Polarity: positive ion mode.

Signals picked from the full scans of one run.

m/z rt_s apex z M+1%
165.450 1101 8.1e0 - -
185.914 1101 4.1e0 - -
115.967 1101 2.6e1 - -
118.949 1101 2.2e1 - -
515.677 1101 4.1e0 - -
453.756 1102 7.1e0 - -
163.949 1103 1.1e1 - -
101.965 1103 5.6e0 - -
138.970 1104 7.1e0 - -
108.962 1104 6.1e0 - -
112.012 1104 5.2e0 - -
170.007 1104 4.1e0 - -
187.966 1104 6.3e0 - -
291.860 1105 8.1e0 - -
310.873 1105 1.5e1 - -
146.935 1105 1.0e1 - -
338.850 1106 2.9e1 - -
144.987 1106 1.1e1 - -
294.840 1106 4.1e0 - -
630.630 1106 2.0e0 - -
147.953 1106 4.1e0 - -
124.964 1107 6.1e0 - -
111.021 1107 1.3e1 - -
194.935 1107 2.0e0 - -
114.078 1108 1.1e1 - -
100.507 1108 7.1e0 - -
157.033 1108 3.0e0 - -
151.952 1109 1.0e1 - -
109.966 1109 6.8e0 - -
115.972 1110 2.1e1 - -
263.868 1110 1.9e1 - -
195.916 1110 9.4e0 - -
110.019 1110 5.1e0 - -
334.891 1111 4.1e0 - -
116.953 1111 4.1e0 - -
241.891 1112 1.2e1 - -
135.949 1112 2.4e1 - -
252.847 1112 2.0e0 - -
159.975 1113 3.2e1 - -
182.994 1113 1.7e1 - -
161.972 1113 4.1e0 - -
131.976 1113 5.9e0 - -
110.981 1113 5.1e0 - -
396.810 1113 3.0e0 - -
117.940 1114 4.2e1 - -
114.073 1114 9.1e0 - -
258.891 1114 2.9e1 - -
306.901 1115 5.1e0 - -
105.955 1116 8.1e0 - -
186.959 1116 3.4e1 - -
100.934 1117 1.2e1 - -
236.960 1117 7.1e0 - -
101.972 1117 6.1e0 - -
106.998 1118 3.0e0 - -
525.728 1119 5.1e0 - -
194.967 1119 2.0e0 - -
125.983 1119 2.0e0 - -
129.051 1120 2.7e0 - -
512.764 1120 2.0e0 - -
140.994 1121 8.6e0 - -
259.874 1121 5.6e0 - -
184.964 1121 5.1e0 - -
118.945 1121 5.5e1 - -
163.944 1121 1.3e1 - -
126.957 1121 5.1e0 - -
133.943 1122 9.1e0 - -
260.906 1122 4.1e0 - -
100.933 1123 1.4e1 - -
138.964 1124 3.0e0 - -
114.965 1124 1.7e1 - -
114.073 1124 8.1e0 - -
136.964 1124 3.0e0 - -
159.970 1125 2.8e1 - -
116.947 1125 7.1e0 - -
381.788 1125 3.0e0 - -
193.929 1126 3.1e1 - -
155.009 1126 5.7e0 - -
293.864 1126 8.1e0 - -
410.772 1126 4.1e0 - -
139.972 1127 2.1e1 - -
139.038 1127 1.3e1 - -
176.970 1127 3.0e0 - -
115.973 1127 7.1e0 - -
163.937 1128 1.1e1 - -
140.967 1128 6.1e0 - -
184.970 1128 5.1e0 - -
100.930 1129 6.7e0 - -
409.775 1129 4.1e0 - -
141.000 1129 8.1e0 - -
142.966 1130 2.1e1 - -
199.186 1130 4.6e0 - -
128.956 1131 4.3e1 - -
101.968 1132 6.1e0 - -
146.938 1133 1.5e1 - -
107.955 1133 2.2e1 - -
263.862 1133 1.2e1 - -
112.968 1133 6.8e0 - -
115.974 1133 5.1e0 - -
163.098 1134 7.1e0 - -
145.933 1134 2.7e1 - -
100.933 1134 1.2e1 - -
118.948 1135 5.0e1 - -
133.936 1135 7.1e0 - -
111.974 1135 6.1e0 - -
113.967 1136 7.2e1 - -
143.964 1136 3.3e1 - -
235.868 1136 7.1e0 - -
126.928 1136 2.0e0 - -
137.975 1136 3.0e0 - -
114.973 1138 9.5e0 - -
276.887 1139 3.0e0 - -
101.963 1139 5.1e0 - -
163.109 1140 1.0e1 - -
101.049 1140 3.0e0 - -
248.895 1140 2.0e0 - -
119.059 1141 3.0e0 - -
153.948 1141 4.1e0 - -
143.969 1142 2.3e1 - -
142.961 1142 1.7e1 - -
195.931 1142 1.2e1 - -
193.947 1142 7.1e0 - -
119.965 1142 3.0e0 - -
186.953 1143 1.6e1 - -
249.064 1143 4.1e0 - -
128.954 1143 3.7e1 - -
147.057 1143 8.9e0 - -
154.973 1143 6.4e0 - -
130.969 1144 3.6e1 - -
107.951 1144 2.0e1 - -
246.876 1144 8.1e0 - -
109.970 1144 3.0e0 - -
100.939 1145 1.2e1 - -
170.901 1145 3.0e0 - -
128.961 1146 4.5e1 - -
146.938 1146 1.7e1 - -
145.939 1147 4.5e1 - -
143.964 1147 2.7e1 - -
236.948 1147 5.1e0 - -
131.927 1147 3.0e0 - -
136.961 1147 3.0e0 - -
119.951 1147 3.0e0 - -
117.940 1148 4.2e1 - -
179.080 1149 4.1e0 - -
119.934 1149 3.0e0 - -
118.947 1150 5.0e1 - -
101.960 1151 4.1e0 - -
103.963 1151 2.0e0 - -
146.944 1151 2.1e1 - -
118.944 1152 4.3e1 - -
114.074 1152 1.1e1 - -
262.874 1154 1.2e1 - -
111.027 1154 5.7e0 - -
235.879 1154 4.1e0 - -
251.880 1155 4.1e0 - -
147.939 1155 3.0e0 - -
128.955 1156 3.4e1 - -
159.973 1156 1.1e1 - -
118.947 1157 4.6e1 - -
113.965 1157 4.7e1 - -
139.976 1158 1.2e1 - -
102.096 1158 6.2e0 - -
147.066 1158 5.1e0 - -
137.969 1158 5.1e0 - -
101.035 1158 3.0e0 - -
101.937 1159 4.1e0 - -
163.109 1159 1.0e1 - -
140.964 1160 4.1e0 - -
128.034 1160 2.0e0 - -
135.950 1161 3.7e1 - -
131.932 1161 6.5e0 - -
410.797 1161 5.0e0 - -
131.977 1161 3.7e0 - -
143.967 1162 2.5e1 - -
112.967 1162 4.1e0 - -
179.073 1163 3.0e0 - -
129.037 1163 5.1e0 - -
163.942 1164 8.1e0 - -
116.964 1164 4.6e0 - -
111.035 1164 1.2e1 - -
128.955 1166 4.2e1 - -
130.972 1166 4.1e1 - -
143.957 1166 2.0e1 - -
111.980 1166 5.1e0 - -
